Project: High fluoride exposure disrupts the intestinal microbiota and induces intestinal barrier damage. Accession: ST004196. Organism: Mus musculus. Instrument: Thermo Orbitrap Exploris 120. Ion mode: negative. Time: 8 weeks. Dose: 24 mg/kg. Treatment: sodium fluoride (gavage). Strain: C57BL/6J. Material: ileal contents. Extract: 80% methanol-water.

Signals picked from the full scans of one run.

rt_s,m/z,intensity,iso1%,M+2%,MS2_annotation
223,361.222,4.1e6,19,-,C18H33O7-
224,477.103,4.5e7,25,5,
224,512.267,3.9e7,31,-,
224,187.007,6.5e6,7,6,
225,163.040,4.9e6,10,-,
225,445.076,4.2e6,23,-,
225,677.301,1.6e7,65,-,
226,530.278,2.6e8,29,6,
226,305.106,7.2e6,14,-,
226,89.024,6.0e6,-,-,C3H5O3-
227,217.108,4.1e6,13,-,C10H17O5-
228,500.267,3.8e8,28,5,
228,503.266,4.8e6,19,-,
228,676.335,1.3e8,37,10,
228,75.149,5.9e6,-,-,
229,514.283,2.1e8,30,5,
230,91.003,5.3e6,-,-,
231,596.275,7.4e6,57,-,
231,512.267,1.6e8,30,-,
231,393.064,4.7e6,22,-,C18H17O8S-
231,526.247,4.4e6,37,-,
232,530.278,5.5e8,30,6,
232,333.006,1.3e8,16,4,C15H9O7S-
232,294.601,1.0e7,35,-,
232,533.278,7.4e6,20,-,
232,253.050,4.4e6,18,-,
232,674.320,2.7e7,36,-,
233,851.111,4.7e6,49,22,
233,269.045,7.2e7,16,2,
233,473.108,1.5e7,24,5,C23H21O11-
233,646.325,4.7e6,43,11,
233,517.098,4.6e6,26,-,
233,363.017,1.6e7,18,5,C16H11O8S-
233,519.113,5.2e6,26,-,
233,295.608,1.4e7,-,-,
234,596.776,4.5e6,46,-,
234,563.380,1.1e7,30,6,
234,698.306,1.0e7,67,-,
235,498.252,3.5e7,28,-,
235,660.340,2.3e7,39,11,
235,296.110,4.5e6,-,-,
235,528.262,4.5e7,29,-,
235,544.293,7.9e6,35,-,
235,510.252,7.4e7,30,-,
236,514.589,7.3e6,-,-,
236,848.296,4.2e6,-,-,
237,513.970,6.0e6,-,-,
238,515.325,9.1e6,-,-,
238,128.823,4.5e6,-,-,
239,514.282,8.1e9,30,6,
239,517.282,1.1e8,20,-,
239,128.572,1.6e7,-,-,
239,484.273,5.4e6,-,-,
239,513.988,8.3e6,-,-,
240,836.332,5.1e6,-,-,
240,128.569,5.8e6,-,-,
241,676.335,4.7e7,35,-,
241,514.361,1.2e7,-,-,
241,514.188,1.2e7,-,-,
241,514.585,9.3e6,-,-,
241,500.267,7.9e6,-,-,
241,547.293,7.1e6,37,-,
241,483.235,4.0e6,-,-,
242,321.043,3.0e7,-,-,C15H13O6S-
242,864.291,5.3e6,42,-,
243,337.038,5.6e6,-,-,C15H13O7S-
243,351.053,4.8e6,-,-,C16H15O7S-
244,512.267,5.0e9,30,-,
244,393.194,5.9e6,-,-,
244,513.206,4.5e6,-,-,
244,349.001,4.3e7,18,-,C15H9O8S-
244,128.068,1.1e7,-,-,
244,862.277,4.8e6,56,-,
245,322.046,5.8e6,-,-,
245,511.957,4.2e6,-,-,
246,934.534,4.8e6,67,-,
247,467.263,4.7e6,-,-,C25H39O8-
247,563.380,7.2e6,38,-,
248,377.069,3.4e7,24,-,C18H17O7S-
249,295.608,1.6e7,42,-,
249,287.611,4.7e6,32,-,
249,296.616,2.3e8,28,-,
249,253.050,2.7e7,16,-,
249,297.615,1.7e7,35,-,
249,612.193,7.7e6,36,-,
250,556.294,4.0e7,37,7,
250,594.240,2.5e7,29,9,
250,547.293,7.0e6,36,-,
250,544.257,5.5e6,-,-,C26H42NO9S-
250,494.257,3.2e7,32,-,
250,570.309,1.2e7,40,-,
250,544.293,9.1e6,-,-,
250,355.121,5.6e6,-,-,
250,498.288,1.1e9,30,4,
250,501.288,1.4e7,-,-,
250,410.192,5.7e6,-,-,
250,492.241,4.8e6,-,-,
250,938.566,4.4e6,-,-,
251,409.189,2.0e7,-,-,C18H33O8S-
251,128.823,4.0e6,-,-,
252,514.333,6.2e7,24,-,
252,514.322,7.5e7,21,-,
252,514.362,1.1e7,-,-,
253,407.173,9.8e6,-,-,C18H31O8S-
253,517.282,1.0e8,-,-,
253,128.823,4.7e6,-,-,
254,514.282,7.6e9,30,6,
254,128.572,1.7e7,-,-,
254,518.283,2.0e7,23,-,
254,514.587,9.6e6,-,-,
255,128.569,4.7e6,-,-,
255,484.274,7.1e6,-,-,
258,464.300,9.9e6,-,-,
258,980.595,4.5e6,-,-,
258,495.259,4.7e6,-,-,
259,500.292,1.5e7,-,-,
259,528.263,7.5e6,54,-,
260,462.285,4.4e7,32,4,C26H40NO6-
260,977.575,3.5e7,65,23,
260,961.580,4.3e6,-,-,
260,614.208,2.1e7,44,14,
260,389.162,4.4e6,24,-,
260,996.497,6.4e6,74,-,
261,295.608,9.6e6,-,-,
261,598.213,4.9e6,48,-,
261,287.611,4.2e6,33,-,
261,481.207,2.2e7,28,-,C24H33O10-
261,297.615,1.5e7,32,-,
262,296.616,1.9e8,31,-,
262,393.194,7.7e6,-,-,C18H33O7S-
262,532.302,7.1e6,-,-,
262,596.197,5.1e6,28,-,
262,485.220,8.7e6,35,-,
262,496.272,2.7e8,28,-,
262,703.326,4.5e6,45,-,
262,329.233,4.4e6,21,-,C18H33O5-
263,531.298,2.2e7,-,-,
263,327.217,1.2e7,19,-,
263,510.252,5.6e7,29,-,
263,649.357,1.3e7,44,12,C35H53O11-
263,288.619,5.7e6,41,-,
264,554.315,1.1e7,33,-,
264,478.316,4.2e6,32,-,
264,542.314,7.3e6,31,-,C28H48NO7S-
264,509.276,4.0e6,-,-,
264,494.311,1.3e7,31,11,
265,647.342,1.5e7,43,-,C35H51O11-
265,467.264,6.0e6,24,-,C25H39O8-
265,500.292,7.5e6,-,-,
265,484.273,4.2e6,-,-,
266,476.301,7.2e6,37,-,
266,469.280,1.9e7,-,-,
266,570.342,1.3e7,36,7,
266,500.760,7.6e6,59,-,
266,922.569,6.8e6,61,22,
266,453.285,4.9e7,30,5,
266,407.279,2.6e7,29,5,
266,487.236,9.3e7,28,4,
266,331.248,4.5e7,20,3,
266,269.045,3.5e7,16,2,
266,895.522,4.7e6,54,26,
267,423.287,4.5e6,-,-,
267,462.285,4.0e6,37,-,
267,528.299,2.5e7,21,-,
267,556.330,8.8e6,-,-,
267,470.283,4.8e6,24,-,
267,91.003,5.5e6,-,-,
268,391.178,4.0e7,20,-,C18H31O7S-
268,569.331,1.9e7,-,-,
268,568.327,2.8e7,-,-,C33H46NO7-
268,529.283,1.8e7,31,-,
269,373.168,2.0e7,20,-,C18H29O6S-
269,508.327,6.6e6,27,9,
269,556.294,5.7e6,28,-,
269,546.255,3.9e6,-,-,
269,451.269,4.7e6,-,-,C25H39O7-
269,817.476,4.7e6,46,-,
270,329.232,1.7e8,19,2,
270,461.736,1.1e7,46,-,
270,659.472,6.2e6,43,13,
270,365.209,6.0e6,20,35,
270,429.157,4.1e6,26,12,
270,197.807,4.6e6,-,-,
270,515.267,5.5e6,-,-,
271,301.201,4.3e6,19,-,C16H29O5-
271,423.273,1.2e7,27,5,C24H39O6-
271,794.541,4.4e6,51,19,
271,529.270,7.5e6,79,-,
271,979.591,5.6e6,67,28,
271,91.003,5.3e6,-,-,
272,464.300,1.9e8,32,6,
272,929.608,1.1e7,61,24,
272,961.581,6.1e6,61,-,
272,564.226,9.5e6,37,10,
272,872.587,1.4e7,64,19,
273,500.759,1.7e7,52,-,
273,704.903,4.5e6,88,-,
273,453.284,2.5e8,28,5,
273,815.566,4.2e7,52,14,
273,407.279,2.2e7,26,4,C24H39O5-
273,448.306,4.0e6,35,-,
274,449.254,4.8e6,30,-,C25H37O7-
274,403.248,4.0e6,29,-,C24H35O5-
274,647.342,3.3e7,40,9,C35H51O11-
274,451.269,7.9e6,28,-,C25H39O7-
275,134.894,6.3e6,-,-,
275,661.358,4.1e6,35,-,C36H53O11-
275,287.222,4.0e7,20,2,
275,487.306,5.0e6,35,-,
276,100.933,9.2e6,-,-,
276,695.509,4.6e6,50,-,
276,498.238,4.5e6,-,-,
276,453.284,2.7e8,28,5,
276,815.566,6.7e7,55,17,
276,906.575,3.7e7,57,24,
276,704.903,4.4e6,76,-,
276,941.509,1.1e7,52,18,
277,987.515,2.7e7,56,19,
277,375.183,1.6e8,20,4,
277,478.316,1.6e7,28,-,
278,540.299,1.3e7,33,-,
278,570.342,3.7e7,37,7,C33H48NO7-
278,659.342,8.1e6,39,26,C36H51O11-
278,329.233,5.6e6,26,-,
278,556.294,5.5e6,30,-,
279,703.326,1.2e7,43,12,
279,904.559,7.6e7,55,-,
279,499.751,1.2e7,38,-,
279,902.543,7.8e6,63,-,
279,976.613,7.8e6,74,37,
279,702.887,7.1e6,76,-,
279,937.569,4.0e6,53,-,
280,451.269,3.4e8,29,-,C25H39O7-
280,405.263,2.8e8,26,4,
280,441.240,1.3e7,26,28,
280,811.534,5.3e8,53,-,
280,90.171,2.3e7,-,-,
280,90.283,1.2e7,-,-,
280,505.189,8.1e6,35,-,
280,90.506,5.2e6,-,-,
281,813.548,4.6e8,50,26,
281,90.395,1.7e7,-,-,
281,90.507,9.3e6,-,-,
281,525.216,6.3e6,44,-,
281,703.893,5.1e6,-,-,
281,409.189,9.4e6,23,-,C18H33O8S-
281,816.067,5.2e6,21,-,
281,407.280,1.9e7,28,6,
282,453.285,2.6e8,28,5,
282,906.573,4.2e7,53,16,
282,100.933,1.7e7,-,-,
282,704.900,4.6e6,57,-,
283,498.288,1.4e9,30,5,
283,598.213,1.7e7,44,-,
283,397.168,8.4e6,26,-,C20H29O6S-
283,957.503,5.4e6,56,18,
284,531.298,4.7e7,30,7,
284,997.584,8.7e6,56,26,
284,795.452,8.0e6,49,11,C42H67O14-
284,296.616,3.8e7,31,-,
285,471.310,6.3e6,33,-,
285,134.894,8.2e6,-,-,
285,329.233,6.3e6,25,-,
285,451.269,2.6e8,28,-,C25H39O7-
285,811.535,4.9e7,50,29,
286,216.853,6.4e6,-,-,
286,499.751,8.7e6,43,-,
286,441.240,4.4e6,31,25,
286,313.238,4.2e7,20,3,C18H33O4-
286,645.327,1.0e7,41,-,C35H49O11-
286,591.343,8.4e6,44,9,C35H47N2O6-
287,100.933,1.5e7,-,-,
287,221.081,6.4e6,16,-,
287,595.275,4.0e6,34,-,
287,765.441,4.1e6,42,-,
287,463.305,9.6e6,34,-,C27H43O6-
287,509.311,8.5e6,33,6,C28H45O8-
287,520.363,4.3e6,35,10,
288,288.619,6.7e6,7,-,
288,556.330,1.5e7,33,7,
288,554.347,2.2e7,37,6,C33H48NO6-
289,985.499,6.7e6,56,23,
290,518.347,5.0e7,32,6,C30H48NO6-
290,618.272,4.1e6,42,14,
290,554.315,5.5e6,38,-,
290,515.304,4.4e6,37,11,
291,100.933,1.3e7,-,-,
291,478.262,4.4e6,26,-,
291,631.347,3.2e7,38,9,C35H51O10-
291,501.321,4.3e6,32,-,
291,371.206,4.0e7,22,3,C19H31O7-
291,437.290,1.6e7,26,5,C25H41O6-
291,471.132,5.6e6,29,9,
292,552.332,6.5e7,36,-,C33H46NO6-
292,652.257,5.7e6,43,14,
292,687.331,7.4e6,-,-,
292,524.298,4.5e6,-,-,LPS 18:0; C24H48NO9P [M-H]-
293,523.199,1.4e7,36,-,
293,441.240,7.3e6,24,27,
293,499.752,4.0e6,68,-,
293,451.269,2.2e8,28,-,C25H39O7-
293,811.535,1.7e7,53,-,C48H75O10-
294,813.550,4.4e7,51,-,
294,906.574,7.2e6,52,22,
294,100.933,3.0e7,-,-,
294,704.902,6.7e6,92,-,
294,444.259,6.2e6,-,-,
294,391.178,5.0e7,21,4,C18H31O7S-
294,507.204,2.3e7,39,8,
294,445.252,6.8e6,24,-,
295,90.619,6.6e7,-,-,
295,90.731,3.6e7,-,-,
295,399.184,2.6e7,23,-,C20H31O6S-
295,90.842,1.0e7,-,-,
295,132.923,5.4e6,-,-,
295,815.564,1.6e9,53,15,C48H79O10-
295,525.215,2.6e7,-,-,
295,443.256,2.2e7,-,-,
295,470.275,7.2e6,29,-,
295,851.542,1.1e7,51,44,C48H80ClO10-
296,115.920,5.9e6,-,-,
296,453.284,5.3e8,27,5,
296,407.279,2.4e8,26,4,
296,873.601,4.7e6,49,22,
297,144.923,1.9e7,-,-,
297,526.218,1.0e7,-,-,
297,815.484,5.6e6,-,-,
297,500.759,6.9e6,-,-,
298,423.184,1.9e7,24,3,C22H31O6S-
298,799.571,1.4e7,55,15,
298,593.358,1.1e7,45,9,C35H49N2O6-
298,645.327,7.9e6,39,-,C35H49O11-
298,549.269,6.3e6,34,-,C29H41O10-
298,315.253,4.6e6,22,-,
299,437.290,5.4e7,29,5,C25H41O6-
299,327.217,2.2e7,18,2,C18H31O5-
299,391.284,4.1e6,29,6,
299,647.342,5.0e6,39,13,C35H51O11-
299,288.619,4.7e6,27,-,
299,311.222,4.4e6,20,-,
300,524.298,5.1e6,-,-,LPS 18:0; C24H48NO9P [M-H]-
300,296.616,2.4e7,31,-,
301,448.306,7.4e6,27,5,
302,520.363,7.4e7,33,6,
302,349.214,7.0e6,20,33,
302,620.288,1.0e7,42,15,
302,471.311,5.3e6,33,6,
302,928.650,4.0e6,62,19,
303,631.347,2.5e7,39,10,C35H51O10-
303,499.307,1.3e7,36,6,
303,545.314,4.5e6,40,-,
303,91.003,4.3e6,-,-,
304,100.933,1.8e7,-,-,
304,554.347,1.2e8,36,7,C33H48NO6-
304,654.273,1.3e7,48,14,
304,962.634,9.1e6,63,20,
304,435.274,2.2e7,28,4,C25H39O6-
305,435.333,1.5e7,28,4,C24H43N4O3-
306,629.332,3.2e7,37,-,
306,117.928,4.8e6,-,-,
306,313.237,3.8e8,20,2,C18H33O4-
306,413.163,3.8e7,28,5,
306,721.524,2.4e7,43,12,
306,513.088,4.8e6,38,14,
306,627.483,1.6e7,44,9,C36H67O8-
306,144.923,1.6e7,1,2,
306,349.214,1.1e7,21,33,
306,100.933,2.2e7,-,-,
307,311.222,1.8e7,19,-,C18H31O4-
307,134.894,1.0e7,-,-,
307,471.311,5.3e6,32,-,
307,517.316,4.6e6,35,7,
308,793.509,4.3e6,46,12,
308,385.222,9.0e7,22,3,C20H33O7-
308,485.147,1.3e7,31,8,
308,437.290,1.1e7,27,5,C25H41O6-
309,391.284,5.2e6,25,4,
310,435.274,1.2e7,28,-,C25H39O6-
310,463.305,2.2e7,31,-,C27H43O6-
311,426.321,7.0e6,26,5,C24H44NO5-
311,309.206,6.6e6,20,-,C18H29O4-
311,460.306,1.4e7,29,-,C27H42NO5-
311,560.231,4.4e6,39,7,
313,631.348,1.2e7,37,10,
313,134.894,8.7e6,-,-,
315,596.322,5.0e6,36,8,
315,482.294,6.9e6,29,4,
315,313.238,2.1e7,20,2,
316,437.349,1.1e7,24,4,
317,134.894,8.2e6,-,-,
317,144.923,1.4e7,-,-,
319,639.410,5.5e6,37,10,C35H59O10-
319,460.306,8.9e6,31,5,
320,144.923,1.4e7,2,-,
321,134.894,8.7e6,-,-,
321,311.222,7.9e7,20,2,
321,347.198,4.1e6,21,34,
323,633.363,1.1e7,40,9,C35H53O10-
323,398.265,7.1e6,22,4,C20H36N3O5-
324,249.149,8.7e6,15,1,C15H21O3-
